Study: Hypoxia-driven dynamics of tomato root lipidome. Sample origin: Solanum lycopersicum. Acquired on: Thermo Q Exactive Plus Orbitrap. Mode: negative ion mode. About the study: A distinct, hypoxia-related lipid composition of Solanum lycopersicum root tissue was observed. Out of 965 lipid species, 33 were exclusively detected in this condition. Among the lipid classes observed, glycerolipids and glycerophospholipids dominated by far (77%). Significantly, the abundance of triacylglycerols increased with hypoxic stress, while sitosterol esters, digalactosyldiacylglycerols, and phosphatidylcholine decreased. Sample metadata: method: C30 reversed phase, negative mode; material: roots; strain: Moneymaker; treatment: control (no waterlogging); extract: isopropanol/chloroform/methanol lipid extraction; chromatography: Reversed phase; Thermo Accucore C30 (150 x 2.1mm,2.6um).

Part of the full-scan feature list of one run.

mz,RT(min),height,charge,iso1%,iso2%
128.0339,20.06,7.4e4,-,-,-
134.8936,20.07,5.2e5,-,-,-
149.9357,20.08,4.2e5,-,-,-
134.9206,20.08,1.5e5,-,-,-
201.8583,20.08,1.3e5,-,-,-
115.9151,20.08,9.7e4,-,-,-
144.9164,20.08,8.1e4,-,-,-
119.9229,20.08,7.2e4,-,-,-
294.9502,20.08,6.7e4,-,-,-
200.8581,20.10,5.5e5,-,-,-
259.9005,20.10,3.2e5,1,10,-
146.9204,20.10,3.1e5,-,-,-
199.8503,20.10,1.4e5,-,-,-
134.8933,20.11,6.0e5,-,-,-
158.9897,20.11,1.0e5,-,-,-
159.0379,20.11,8.9e4,-,-,-
256.9062,20.12,1.7e5,-,-,-
214.9087,20.12,8.4e4,-,-,-
136.8904,20.14,2.2e5,-,-,-
113.0237,20.14,1.8e5,-,-,-
872.6739,20.14,1.2e5,-,-,-
260.8989,20.14,1.1e5,-,-,-
115.9605,20.14,9.5e4,-,-,-
985.6474,20.14,9.3e4,-,-,-
115.9227,20.14,9.0e4,-,-,-
115.8797,20.14,8.7e4,-,-,-
974.7216,20.14,8.6e4,1,70,-
144.9282,20.14,8.2e4,-,-,-
135.8936,20.14,7.5e4,-,-,-
161.9175,20.14,7.0e4,-,-,-
112.9802,20.16,1.4e5,-,-,-
113.9248,20.17,5.9e5,-,-,-
112.9800,20.17,1.9e5,-,-,-
112.9461,20.17,1.6e5,-,-,-
984.6448,20.18,1.3e5,-,-,-
101.9226,20.18,7.1e4,-,-,-
113.0227,20.19,2.1e5,-,-,-
159.0395,20.19,9.0e4,-,-,-
938.6549,20.19,6.8e4,1,55,-
870.6676,20.20,5.6e5,1,58,-
557.4937,20.23,6.2e5,1,40,-
684.6148,20.30,2.1e5,1,45,12
146.9222,20.30,1.3e5,-,-,-
158.9895,20.31,7.9e4,-,-,-
128.0340,20.33,6.7e4,-,-,-
113.9875,20.35,5.1e5,-,-,-
117.9177,20.35,2.0e5,-,-,-
131.9143,20.36,1.4e5,-,-,-
158.9895,20.36,8.8e4,-,-,-
158.9679,20.37,9.1e4,-,-,-
112.9459,20.38,1.8e5,-,-,-
158.9896,20.40,1.1e5,-,-,-
113.9875,20.42,5.7e5,-,-,-
130.9277,20.42,2.2e5,-,-,-
764.6021,20.44,5.1e5,1,48,16
131.9143,20.44,2.2e5,1,16,-
112.9801,20.44,1.8e5,-,-,-
112.9874,20.44,1.6e5,-,-,-
115.9227,20.44,9.1e4,-,-,-
142.9277,20.45,5.8e5,-,-,-
810.5922,20.45,5.2e5,1,61,21
902.6946,20.45,1.3e5,-,-,-
198.8636,20.45,7.1e4,-,-,-
134.8933,20.47,6.3e5,-,-,-
200.8581,20.47,6.1e5,-,-,-
118.9228,20.47,5.1e5,-,-,-
117.9177,20.47,4.4e5,-,-,-
160.9173,20.47,4.2e5,-,-,-
259.9005,20.47,3.4e5,1,7,6
213.9101,20.47,3.3e5,-,-,-
146.9205,20.47,2.6e5,1,6,-
130.9277,20.47,2.6e5,-,-,-
113.0228,20.47,2.2e5,-,-,-
256.9061,20.47,1.6e5,-,-,-
334.8546,20.47,1.2e5,-,-,-
248.9602,20.47,1.1e5,-,-,-
260.8989,20.47,1.1e5,-,-,-
115.9593,20.47,9.5e4,-,-,-
333.8558,20.47,9.4e4,-,-,-
158.9812,20.47,9.3e4,-,-,-
159.0389,20.47,8.6e4,-,-,-
330.8568,20.47,8.2e4,-,-,-
131.9143,20.49,2.4e5,1,15,-
199.8503,20.49,1.9e5,-,-,-
336.8555,20.49,1.5e5,-,-,-
118.9351,20.49,1.5e5,-,-,-
201.8583,20.49,1.4e5,-,-,-
900.6699,20.49,9.1e4,1,59,-
221.8782,20.49,8.1e4,-,-,-
335.9122,20.49,7.4e4,1,31,-
303.8984,20.51,1.8e5,1,22,-
417.8756,20.51,7.8e4,-,-,-
135.8935,20.51,7.6e4,-,-,-
115.9150,20.52,9.7e4,-,-,-
214.9087,20.52,8.7e4,-,-,-
115.8782,20.52,7.9e4,-,-,-
222.8777,20.53,2.1e5,-,-,-
274.8957,20.53,1.5e5,-,-,-
220.8769,20.53,1.4e5,-,-,-
145.9255,20.53,1.3e5,-,-,-
134.9205,20.53,1.3e5,-,-,-
115.8794,20.53,8.5e4,-,-,-
271.0160,20.53,7.9e4,-,-,-
144.8651,20.53,6.7e4,-,-,-
149.9357,20.54,4.3e5,-,-,-
112.9448,20.54,1.8e5,-,-,-
210.9158,20.54,1.8e5,-,-,-
144.9167,20.54,8.3e4,-,-,-
257.9084,20.54,8.2e4,-,-,-
160.9899,20.54,7.7e4,-,-,-
118.9314,20.56,8.1e4,-,-,-
912.6700,20.59,2.4e5,1,55,21
112.9803,20.59,2.1e5,-,-,-
112.9458,20.60,1.8e5,-,-,-
134.9205,20.60,1.4e5,-,-,-
182.9877,20.62,1.1e5,-,-,-
218.8774,20.62,8.3e4,-,-,-
884.6385,20.63,8.1e4,1,52,-
131.9143,20.64,2.2e5,-,-,-
146.9265,20.64,1.5e5,-,-,-
115.9153,20.64,9.1e4,-,-,-
101.9400,20.64,7.5e4,-,-,-
112.9444,20.64,1.5e5,-,-,-
216.8790,20.64,1.2e5,-,-,-
102.9305,20.64,1.2e5,-,-,-
144.9166,20.64,7.9e4,-,-,-
134.8933,20.66,5.5e5,-,-,-
149.9357,20.66,3.9e5,-,-,-
117.9177,20.66,3.3e5,-,-,-
728.6321,20.67,8.9e4,1,23,-
145.0494,20.68,4.5e5,1,6,-
117.0179,20.68,3.6e5,-,-,-
131.0337,20.68,3.6e5,-,-,-
187.0967,20.68,3.4e5,-,-,-
112.9457,20.68,2.3e5,-,-,-
173.0809,20.68,2.2e5,-,-,-
128.0339,20.68,1.7e5,-,-,-
137.0232,20.68,1.5e5,-,-,-
129.0180,20.68,1.2e5,-,-,-
128.9272,20.68,1.0e5,-,-,-
112.9894,20.68,9.9e4,-,-,-
131.0700,20.68,8.8e4,-,-,-
146.9379,20.68,8.3e4,-,-,-
293.1758,20.68,7.8e4,-,-,-
165.0182,20.68,7.7e4,-,-,-
112.9976,20.68,7.4e4,-,-,-
201.1126,20.68,6.7e4,-,-,-
114.9885,20.70,1.6e5,-,-,-
826.5507,20.70,6.7e4,1,53,25
794.6128,20.72,6.1e5,1,50,14
134.8933,20.72,4.7e5,-,-,-
680.6181,20.72,8.5e4,1,43,-
158.9089,20.72,8.5e4,-,-,-
130.9277,20.74,2.0e5,-,-,-
158.9896,20.76,1.2e5,-,-,-
113.0229,20.79,2.2e5,-,-,-
149.9357,20.80,4.1e5,-,-,-
901.6732,20.81,3.4e5,-,-,-
112.9802,20.81,1.9e5,-,-,-
112.9807,20.81,1.8e5,-,-,-
158.9895,20.81,1.0e5,-,-,-
112.9804,20.84,1.5e5,-,-,-
902.6764,20.84,1.0e5,-,-,-
900.6698,20.85,5.8e5,-,-,-
117.9177,20.85,2.4e5,-,-,-
117.9349,20.86,6.8e5,-,-,-
884.6849,20.86,1.2e5,-,-,-
158.9091,20.86,7.0e4,-,-,-
113.0233,20.89,1.7e5,-,-,-
885.6871,20.90,7.8e4,1,44,-
881.6510,20.91,5.9e5,1,59,19
149.9357,20.91,3.8e5,-,-,-
844.6388,20.94,7.8e4,-,-,-
146.9222,20.95,1.1e5,-,-,-
843.6354,20.97,1.4e5,-,-,-
113.0228,20.99,1.7e5,-,-,-
158.9677,21.00,8.4e4,-,-,-
855.6355,21.00,2.3e5,1,57,-
113.9248,21.02,3.8e5,-,-,-
812.6172,21.05,4.1e5,1,50,15
159.0386,21.05,7.3e4,-,-,-
113.9248,21.06,5.1e5,-,-,-
130.9277,21.06,2.1e5,-,-,-
698.6304,21.06,9.3e4,1,42,-
158.9092,21.06,8.7e4,-,-,-
134.8933,21.10,3.4e5,-,-,-
112.9803,21.10,1.7e5,-,-,-
294.9502,21.10,1.1e5,-,-,-
113.9875,21.11,5.9e5,-,-,-
113.0220,21.14,1.0e5,-,-,-
149.9357,21.15,3.9e5,-,-,-
112.9453,21.15,1.8e5,-,-,-
112.9805,21.15,1.8e5,-,-,-
219.8780,21.15,1.1e5,-,-,-
115.8788,21.15,7.2e4,-,-,-
571.5094,21.15,3.7e5,-,-,-
115.9150,21.15,8.1e4,-,-,-
710.6305,21.16,1.2e5,1,58,13
112.9459,21.18,1.9e5,-,-,-
112.9809,21.19,2.1e5,-,-,-
224.8797,21.19,8.7e4,-,-,-
218.8773,21.19,8.6e4,-,-,-
778.6179,21.19,7.1e4,1,46,-
112.9802,21.20,1.9e5,-,-,-
158.9895,21.20,1.1e5,-,-,-
113.9875,21.21,6.2e5,-,-,-
134.8933,21.21,4.7e5,-,-,-
130.9276,21.21,2.2e5,-,-,-
572.5128,21.21,1.5e5,-,-,-
146.9265,21.21,1.3e5,-,-,-
248.9602,21.21,1.1e5,-,-,-
199.8503,21.21,1.1e5,-,-,-
333.8558,21.21,1.1e5,-,-,-
216.8790,21.21,1.0e5,-,-,-
330.8569,21.21,9.1e4,-,-,-
113.9248,21.22,5.7e5,-,-,-
200.8581,21.22,4.7e5,-,-,-
113.0229,21.22,2.1e5,-,-,-
222.8776,21.22,1.8e5,-,-,-
136.8903,21.22,1.5e5,-,-,-
303.8984,21.22,1.3e5,-,-,-
159.0390,21.22,8.7e4,-,-,-
115.9595,21.22,8.3e4,-,-,-
257.9083,21.22,7.8e4,-,-,-
317.0057,21.22,7.1e4,-,-,-
115.9227,21.22,7.1e4,-,-,-
118.9228,21.24,4.0e5,-,-,-
117.9177,21.24,3.6e5,-,-,-
259.9005,21.24,2.6e5,1,7,-
146.9206,21.24,2.3e5,-,-,-
220.8769,21.24,1.4e5,-,-,-
201.8583,21.24,1.2e5,-,-,-
274.8957,21.24,1.1e5,-,-,-
334.8546,21.24,9.5e4,-,-,-
260.8990,21.24,6.9e4,-,-,-
131.9143,21.25,2.2e5,1,12,-
256.9061,21.25,1.3e5,-,-,-
134.9205,21.25,1.2e5,-,-,-
158.9107,21.25,7.8e4,-,-,-
115.8797,21.25,7.5e4,-,-,-
115.9153,21.25,6.9e4,-,-,-
221.8782,21.25,6.7e4,-,-,-
336.8555,21.27,1.3e5,-,-,-
158.9676,21.27,1.0e5,-,-,-
158.9812,21.27,9.9e4,-,-,-
271.0159,21.27,7.7e4,-,-,-
854.6186,21.29,1.1e5,1,63,29
888.6694,21.29,7.9e4,1,47,-
146.9222,21.33,9.9e4,-,-,-
844.6389,21.34,2.9e5,1,30,-
843.6354,21.37,5.0e5,-,-,-
113.0232,21.40,1.8e5,-,-,-
149.9357,21.41,3.9e5,-,-,-
976.7374,21.42,1.3e5,1,56,22
740.6411,21.44,1.3e5,1,45,-
698.6306,21.45,7.1e4,-,-,-
112.9464,21.48,1.2e5,-,-,-
808.6288,21.48,7.8e4,1,38,-
207.0504,21.49,1.3e5,-,-,-
158.9090,21.52,8.7e4,-,-,-
214.9087,21.52,7.6e4,-,-,-
330.8568,21.52,7.1e4,-,-,-
113.9248,21.54,6.1e5,-,-,-
100.9245,21.54,3.2e5,-,-,-
130.9277,21.54,2.3e5,-,-,-
112.9806,21.54,2.1e5,-,-,-
112.9450,21.54,1.8e5,-,-,-
158.9895,21.54,1.1e5,-,-,-
115.9150,21.54,9.5e4,-,-,-
260.8989,21.54,8.4e4,-,-,-
333.8558,21.54,8.3e4,-,-,-
224.8797,21.54,7.4e4,-,-,-
160.9172,21.56,4.5e5,-,-,-
118.9228,21.56,4.3e5,-,-,-
149.9357,21.56,3.9e5,-,-,-
112.9802,21.56,2.0e5,-,-,-
118.9351,21.56,1.4e5,-,-,-
201.8583,21.56,1.1e5,-,-,-
303.8983,21.56,1.0e5,1,34,-
115.8786,21.56,8.6e4,-,-,-
160.9899,21.56,8.5e4,-,-,-
113.9875,21.57,6.4e5,-,-,-
131.9143,21.57,2.3e5,-,-,-
916.7096,21.57,1.7e5,1,57,22
256.9061,21.57,1.4e5,-,-,-
199.8503,21.57,1.0e5,-,-,-
144.9161,21.57,7.1e4,-,-,-
822.6150,21.57,7.0e4,1,74,-
727.6207,21.57,6.8e4,1,41,-
259.9005,21.58,2.7e5,-,-,-
134.9205,21.58,1.5e5,-,-,-
115.9152,21.58,1.0e5,-,-,-
200.8581,21.59,4.6e5,-,-,-
149.9357,21.59,4.3e5,-,-,-
160.9172,21.59,4.3e5,-,-,-
117.9177,21.59,4.0e5,-,-,-
146.9206,21.59,2.7e5,-,-,-
136.8904,21.59,2.2e5,-,-,-
810.5559,21.59,1.6e5,1,60,20
274.8957,21.59,1.1e5,-,-,-
135.8935,21.59,9.0e4,-,-,-
144.9168,21.59,7.2e4,-,-,-
144.9780,21.59,6.8e4,-,-,-
142.9277,21.60,5.2e5,-,-,-
101.9226,21.60,1.0e5,-,-,-
664.6238,21.60,9.5e4,1,36,-
101.9400,21.60,7.1e4,-,-,-
134.9205,21.61,1.2e5,-,-,-
176.9123,21.61,7.1e4,-,-,-
113.0239,21.63,1.3e5,-,-,-
102.9305,21.64,1.1e5,-,-,-
115.9235,21.64,9.7e4,-,-,-
144.9282,21.64,7.5e4,-,-,-
142.9278,21.65,5.8e5,-,-,-
115.9596,21.65,8.1e4,-,-,-
898.6540,21.68,1.5e5,1,58,25
113.9248,21.70,5.8e5,-,-,-
261.9140,21.70,1.0e5,-,-,-
115.9158,21.70,8.6e4,-,-,-
113.0228,21.71,1.8e5,-,-,-
869.6511,21.71,9.2e4,1,69,-
881.6512,21.73,3.2e5,1,69,19
433.3685,21.73,9.7e4,1,36,-
294.9501,21.74,9.6e4,-,-,-
134.8936,21.75,3.3e5,-,-,-
158.9107,21.77,7.8e4,-,-,-
115.8792,21.77,7.7e4,-,-,-
113.9248,21.78,5.9e5,-,-,-
336.8555,21.78,1.2e5,1,24,45
159.0398,21.78,8.5e4,-,-,-
112.9799,21.79,2.0e5,-,-,-
158.9678,21.79,1.0e5,-,-,-
334.8546,21.79,8.1e4,-,-,-
112.9459,21.81,1.8e5,-,-,-
113.0218,21.81,1.2e5,-,-,-
117.9351,21.83,6.7e5,-,-,-
854.6187,21.83,9.4e4,1,59,-
740.6410,21.85,8.3e4,1,44,-
884.6381,21.85,8.0e4,-,-,-
113.0228,21.86,2.2e5,-,-,-
800.6174,21.86,1.2e5,1,50,16
112.9446,21.87,1.6e5,-,-,-
808.6286,21.88,9.8e4,-,-,-
112.9802,21.90,2.0e5,-,-,-
113.0236,21.90,2.0e5,-,-,-
113.9875,21.90,6.0e5,-,-,-
248.9602,21.90,1.5e5,-,-,-
146.9222,21.91,1.5e5,-,-,-
103.0386,21.91,1.3e5,-,-,-
112.9442,21.92,1.2e5,-,-,-
158.9896,21.92,1.1e5,-,-,-
149.9357,21.93,4.5e5,-,-,-
113.0220,21.95,1.3e5,-,-,-
112.9454,21.96,1.9e5,-,-,-
113.9248,21.99,4.4e5,-,-,-
112.9462,21.99,1.7e5,-,-,-
114.9884,21.99,1.4e5,-,-,-
103.0386,21.99,1.3e5,-,-,-
112.9802,22.02,2.0e5,-,-,-
113.9875,22.04,6.6e5,-,-,-
113.0230,22.04,2.3e5,-,-,-
112.9804,22.04,1.8e5,-,-,-
112.9895,22.04,8.5e4,-,-,-
100.9245,22.06,2.1e5,-,-,-
158.9107,22.07,7.2e4,-,-,-
113.0220,22.09,1.3e5,-,-,-
142.9278,22.11,4.1e5,-,-,-
115.8784,22.11,8.5e4,-,-,-
158.9085,22.11,8.0e4,-,-,-
895.6667,22.13,9.5e4,1,66,-
128.0339,22.13,7.3e4,-,-,-
115.9149,22.13,7.2e4,-,-,-
826.6324,22.14,9.5e4,1,64,-
694.6355,22.15,1.7e5,1,47,10
121.0281,22.15,1.6e5,-,-,-
585.5252,22.15,8.9e4,1,52,-
159.0388,22.16,7.6e4,-,-,-
214.9086,22.16,7.2e4,-,-,-
213.9100,22.18,2.8e5,-,-,-
112.9460,22.18,1.7e5,-,-,-
334.8547,22.18,9.9e4,-,-,-
218.8773,22.18,8.6e4,-,-,-
142.9277,22.19,5.5e5,-,-,-
210.9158,22.19,1.4e5,-,-,-
256.9061,22.19,1.3e5,-,-,-
271.0159,22.19,9.5e4,-,-,-
333.8558,22.19,9.4e4,-,-,-
260.8990,22.19,8.3e4,-,-,-
190.8875,22.19,6.9e4,-,-,-
134.8933,22.21,5.1e5,-,-,-
101.9323,22.21,3.5e5,-,-,-
222.8777,22.21,1.8e5,-,-,-
112.9808,22.21,1.7e5,-,-,-
136.8904,22.21,1.5e5,-,-,-
336.8555,22.21,1.4e5,-,-,-
219.8781,22.21,1.3e5,-,-,-
220.8769,22.21,1.3e5,-,-,-
115.9153,22.21,9.5e4,-,-,-
930.7247,22.21,7.8e4,1,54,31
160.9899,22.21,7.4e4,-,-,-
